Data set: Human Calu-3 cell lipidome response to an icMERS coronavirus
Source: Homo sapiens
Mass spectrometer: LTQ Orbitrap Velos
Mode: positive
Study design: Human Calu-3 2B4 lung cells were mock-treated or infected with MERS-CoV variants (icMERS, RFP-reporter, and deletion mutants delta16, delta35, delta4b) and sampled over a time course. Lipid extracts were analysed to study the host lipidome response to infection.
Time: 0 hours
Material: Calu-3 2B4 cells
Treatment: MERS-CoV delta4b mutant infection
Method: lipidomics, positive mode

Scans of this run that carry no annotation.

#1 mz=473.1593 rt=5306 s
m/z (Th), Abund
417.2198, 10000
385.2210, 453
361.1579, 3115
296.9421, 581
267.1221, 374
237.0834, 3733
195.0990, 449
195.0365, 5618
184.9850, 337
181.0831, 376
116.9686, 513
104.9922, 1708
103.0754, 1013

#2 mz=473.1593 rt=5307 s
m/z (Th), Abund
456.3381, 659
455.3983, 2527
454.4294, 709
445.4947, 394
437.3623, 474
417.2650, 7700
415.3181, 1078
413.2385, 1098
412.3773, 382
391.1933, 513
389.1574, 336
363.1667, 338
287.1023, 399
237.0110, 10000
194.9997, 930

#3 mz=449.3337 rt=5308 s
m/z (Th), Abund
432.4132, 2336
431.4498, 10000
413.4921, 1311
407.1914, 827
403.3989, 767
393.4448, 573
391.1123, 2856
389.2719, 4124
388.3965, 594
367.0959, 1302
361.4023, 649
335.2078, 716
309.2839, 1757
308.2039, 1769
291.1843, 3525
290.2041, 1920
289.2222, 1467
149.0771, 568
142.0994, 2781
141.0892, 2927
86.0725, 806
85.0970, 1390

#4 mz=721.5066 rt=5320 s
m/z (Th), Abund
690.6320, 360
576.9807, 312
534.0681, 364
397.2757, 1331
330.0867, 329
329.9202, 414
265.8729, 355
260.8012, 367
259.0674, 667
218.8427, 450
185.0773, 975
184.0736, 10000
179.1584, 351
137.0641, 346
92.0337, 389

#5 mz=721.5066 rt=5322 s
m/z (Th), Abund
704.5889, 2807
703.6369, 10000
702.7872, 8377
686.7437, 1425
685.6476, 1337
663.6566, 6094
662.8086, 1908
661.6743, 4149
660.9835, 5200
639.3148, 1574
637.3542, 1887
636.4618, 2324
597.5739, 1290
575.5347, 1314
574.6057, 1311
537.6374, 1547
533.4802, 1210
485.3729, 1293
465.3860, 1161
449.3707, 1299
397.2595, 4958
184.0155, 3923

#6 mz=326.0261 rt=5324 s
m/z (Th), Abund
298.3112, 338
267.9928, 400
267.0110, 839
266.9880, 7500
266.0054, 1318
253.1411, 387
251.0473, 2234
249.9747, 825
233.0365, 3833
229.1015, 1130
228.0936, 658
224.9794, 10000
223.9949, 2734
216.9890, 649
215.0263, 1008
171.0809, 557
163.0347, 586
153.0703, 2561
152.0629, 545
141.9966, 474
98.9841, 2406

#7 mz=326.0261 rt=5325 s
m/z (Th), Abund
318.3025, 724
310.3679, 1415
309.1880, 4702
308.2931, 2551
299.1806, 776
291.3194, 912
285.2373, 1144
284.3376, 1110
273.1628, 777
269.1559, 1084
268.1707, 620
267.1480, 10000
266.2576, 1501
253.1278, 1034
250.9908, 3462
245.1115, 1516
239.1167, 1405
221.0987, 745
197.0740, 1838
183.0598, 1008
175.0231, 974
133.0297, 1371

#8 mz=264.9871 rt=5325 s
m/z (Th), Abund
264.9874, 7593
241.9877, 364
224.9797, 556
223.9785, 3335
222.9771, 10000
221.9928, 616
207.0035, 319

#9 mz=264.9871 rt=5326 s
m/z (Th), Abund
248.1722, 790
247.2352, 10000
246.1660, 3589
237.2411, 602
236.2842, 496
223.9253, 525
223.1464, 1604
221.9985, 1183
219.2027, 886
207.1158, 1055
206.0634, 571
205.0822, 1743
204.0075, 1655
189.1364, 907
181.0827, 470
179.0714, 617
165.1689, 792
164.0832, 709
137.0636, 704
135.0174, 651
109.0717, 987
81.0472, 760

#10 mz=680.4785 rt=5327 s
m/z (Th), Abund
663.6682, 3579
662.6389, 10000
661.6690, 1087
652.6321, 546
645.3448, 525
644.5786, 938
634.5508, 914
624.5021, 3548
623.8254, 1320
622.6690, 3167
621.6183, 2974
620.4107, 2569
614.6294, 872
598.4351, 706
597.3572, 529
596.0510, 703
595.3259, 3000
592.5981, 523
568.5149, 524
562.0206, 604
537.8496, 600
533.9232, 591

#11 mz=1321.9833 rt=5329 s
m/z (Th), Abund
1305.1617, 3929
1304.4554, 10000
1303.3319, 3264
1295.5739, 2378
1288.3282, 2234
1279.5787, 2622
1278.6847, 2831
1276.5524, 6179
1263.7211, 4276
1262.7485, 3758
1261.8009, 6260
1260.3646, 2248
1259.3890, 2384
1240.1572, 5378
1236.8195, 3197
1204.3848, 1946
1180.4127, 2547
1136.4258, 2711
1065.1213, 2283
1032.1178, 2012
947.1075, 2815
868.1974, 2048

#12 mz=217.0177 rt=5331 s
m/z (Th), Abund
199.1693, 2974
175.9875, 880
174.9123, 845
173.9291, 584
173.0883, 1843
159.0497, 717
157.9304, 701
157.0598, 10000
155.0532, 2661
154.0945, 494
115.0174, 942
59.0321, 958

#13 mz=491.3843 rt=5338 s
m/z (Th), Abund
482.1930, 342
474.3487, 1930
473.4351, 10000
455.6515, 986
449.3521, 798
447.2351, 399
445.4656, 579
433.2854, 1740
431.3061, 3635
429.4680, 744
427.2528, 349
417.2019, 495
409.1865, 2148
406.1034, 455
403.4588, 595
389.4645, 543
385.1797, 383
369.2860, 392
329.3000, 681
305.2842, 876
239.1547, 467
235.1842, 656

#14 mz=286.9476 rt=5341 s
m/z (Th), Abund
270.2442, 1215
269.2917, 4731
268.3206, 3284
244.9837, 432
244.0636, 781
239.2530, 398
228.9933, 1880
227.2817, 1656
215.1773, 325
204.9958, 1057
203.1834, 673
201.1945, 447
198.0207, 496
185.0320, 526
181.1660, 318
167.1180, 408
161.0991, 334
156.9821, 320
143.1165, 441
135.1297, 444
128.1212, 313
105.0190, 10000

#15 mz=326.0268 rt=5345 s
m/z (Th), Abund
309.2906, 2820
308.2172, 5269
307.3190, 10000
290.3129, 746
283.1530, 997
281.1945, 770
280.2421, 1631
279.1773, 851
269.2631, 1233
268.1160, 869
267.0688, 1869
266.1357, 7432
251.2562, 1189
250.2130, 610
247.0699, 671
244.0860, 945
241.0316, 846
193.1672, 645
183.1145, 787
181.0767, 862
139.0486, 914
129.1187, 774

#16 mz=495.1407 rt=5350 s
m/z (Th), Abund
439.2037, 4329
383.1412, 1128
259.0652, 10000

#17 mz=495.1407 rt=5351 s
m/z (Th), Abund
478.1473, 375
477.3870, 1736
476.4477, 1006
439.2292, 8110
437.3268, 467
436.4724, 324
435.2781, 1227
413.3114, 787
383.2059, 492
259.0258, 10000

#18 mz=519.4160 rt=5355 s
m/z (Th), Abund
510.5821, 420
502.4405, 1866
501.4735, 10000
483.5165, 1102
477.2231, 799
475.4163, 637
473.5250, 967
462.4010, 468
461.3064, 2034
460.5286, 605
459.3503, 2515
457.5185, 582
445.4226, 797
438.4079, 406
437.1961, 1185
436.2918, 416
434.1316, 1350
431.3460, 793
417.4280, 453
387.3766, 444
385.2309, 493
365.4489, 399

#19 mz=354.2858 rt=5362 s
m/z (Th), Abund
337.2366, 2864
336.2925, 1702
294.1303, 315
175.0400, 4456
103.0061, 10000

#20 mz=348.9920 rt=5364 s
m/z (Th), Abund
340.3452, 2002
332.3188, 1697
331.3124, 10000
330.3721, 4292
326.1904, 881
313.3638, 2180
307.0677, 941
303.3289, 698
291.1984, 1170
290.2922, 1071
289.1405, 3081
279.3157, 914
274.3104, 1088
267.0139, 2327
261.2296, 1750
235.2321, 1259
233.1383, 1339
209.0202, 849
205.0868, 1577
203.1765, 773
187.0360, 986
179.0950, 715

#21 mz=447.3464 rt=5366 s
m/z (Th), Abund
429.4065, 659
307.1547, 4695
289.0663, 10000
148.9421, 1584
141.0220, 9404
99.0222, 2615
85.0300, 3079

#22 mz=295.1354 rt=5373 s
m/z (Th), Abund
278.2370, 1127
277.2221, 10000
276.2932, 1523
265.1313, 451
259.3273, 1340
253.1851, 1047
249.1956, 916
237.0909, 4651
235.1619, 2476
234.1520, 627
223.0732, 945
221.1630, 722
207.2466, 707
179.1226, 1261
177.1531, 581
169.0319, 397
137.1148, 973
123.0935, 1133
113.0416, 464
109.0589, 687
99.1012, 356
81.0860, 395

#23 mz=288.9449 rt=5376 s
m/z (Th), Abund
270.2442, 401
228.2047, 513
227.2009, 2747
174.9147, 2042
172.9720, 1885
116.9094, 331
106.0863, 4800
104.9923, 10000

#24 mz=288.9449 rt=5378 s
m/z (Th), Abund
272.2348, 1383
271.2434, 3032
270.3283, 1569
247.2205, 421
246.1733, 552
231.0110, 912
229.0695, 2290
228.2006, 452
227.1684, 4185
207.0889, 814
193.1086, 481
151.0775, 330
105.9954, 10000
104.9088, 6548
87.9653, 2891

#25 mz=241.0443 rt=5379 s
m/z (Th), Abund
223.2581, 5576
213.1897, 550
205.2023, 1493
199.1129, 1676
198.1790, 669
196.1994, 388
195.2128, 486
183.1185, 1017
182.0132, 5610
181.0287, 10000
180.0512, 710
125.1254, 323

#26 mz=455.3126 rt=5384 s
m/z (Th), Abund
438.3931, 2519
437.4193, 10000
436.3663, 1236
413.3586, 1281
397.2927, 1521
396.3159, 983
395.2193, 4316
394.1606, 1016
381.3164, 1500
373.1463, 4415
371.0848, 1145
370.1613, 1074
367.3553, 908
359.0602, 892
333.2357, 917
329.2085, 2360
325.2857, 1855
323.2223, 818
315.2296, 4366
281.2720, 772
273.2142, 1183
267.2268, 1124

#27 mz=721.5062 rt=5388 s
m/z (Th), Abund
707.1047, 415
630.8715, 370
626.0636, 378
572.1249, 414
460.3969, 424
452.0408, 362
439.9707, 520
408.1024, 395
397.2740, 1554
259.1963, 363
209.9350, 378
185.0782, 1112
184.0737, 10000
128.0611, 322
120.0836, 353
100.9870, 392

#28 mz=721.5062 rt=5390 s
m/z (Th), Abund
704.7106, 3877
703.6868, 10000
702.7086, 4362
700.4907, 1088
685.7991, 2936
676.6517, 1089
663.7250, 3319
661.5579, 6913
657.5585, 1186
648.9128, 1194
647.6594, 1570
639.4048, 2646
636.5803, 3152
597.6315, 1209
574.6592, 1528
539.4876, 1171
485.1655, 1996
472.2027, 1276
465.4312, 1327
464.4847, 1265
397.3826, 5288
183.9994, 4197

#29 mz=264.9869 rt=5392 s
m/z (Th), Abund
264.9876, 2932
241.9884, 353
224.9794, 583
223.9786, 3601
222.9772, 10000
221.9935, 446

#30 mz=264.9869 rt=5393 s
m/z (Th), Abund
247.9683, 757
247.2571, 10000
246.1485, 2693
237.0818, 595
223.1143, 2074
221.1762, 757
219.0497, 1079
218.0908, 854
209.2304, 797
208.1442, 760
207.2060, 743
205.1571, 3972
204.0841, 1309
203.1370, 699
193.2047, 1147
191.1693, 654
177.0786, 636
165.1673, 582
163.0988, 992
161.0160, 866
149.0149, 1477
123.1312, 773

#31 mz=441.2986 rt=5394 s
m/z (Th), Abund
424.3986, 2664
423.3840, 10000
422.7469, 2253
405.2989, 2040
399.0903, 1503
383.2629, 4661
382.1765, 2032
381.2460, 9489
367.2574, 2947
363.2346, 1374
359.1057, 3298
356.3903, 1280
353.2752, 2947
315.1400, 3065
311.2971, 1360
309.1908, 2120
301.3085, 1293
283.3257, 1838
269.2461, 1501
267.2701, 1272
259.1324, 2647
185.0101, 1299

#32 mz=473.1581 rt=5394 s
m/z (Th), Abund
417.2196, 9725
374.8774, 438
361.1574, 9148
356.9080, 462
325.1635, 417
319.1105, 867
305.0946, 1827
296.9404, 1260
267.1213, 864
237.0835, 2752
227.0421, 537
213.0676, 438
205.9500, 549
200.9710, 407
199.2133, 464
195.0363, 10000
166.8587, 427
123.0414, 591
116.9681, 1127
104.9924, 2033
103.0755, 1780
98.0063, 405

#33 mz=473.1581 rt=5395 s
m/z (Th), Abund
456.3922, 859
455.4243, 3296
454.4367, 757
437.3987, 531
430.3826, 422
417.2765, 7266
415.2757, 1230
413.2777, 1267
412.4975, 539
391.2207, 543
385.3635, 527
361.3050, 399
291.0846, 375
237.0716, 10000
195.0766, 1385
103.1117, 403

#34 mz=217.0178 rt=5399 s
m/z (Th), Abund
199.0742, 2754
198.1612, 497
175.9615, 579
175.0786, 1242
173.1112, 2163
163.1857, 312
158.0628, 501
157.0878, 10000
154.9944, 2064
129.0592, 611
122.0340, 319
115.0375, 1208
59.0624, 886
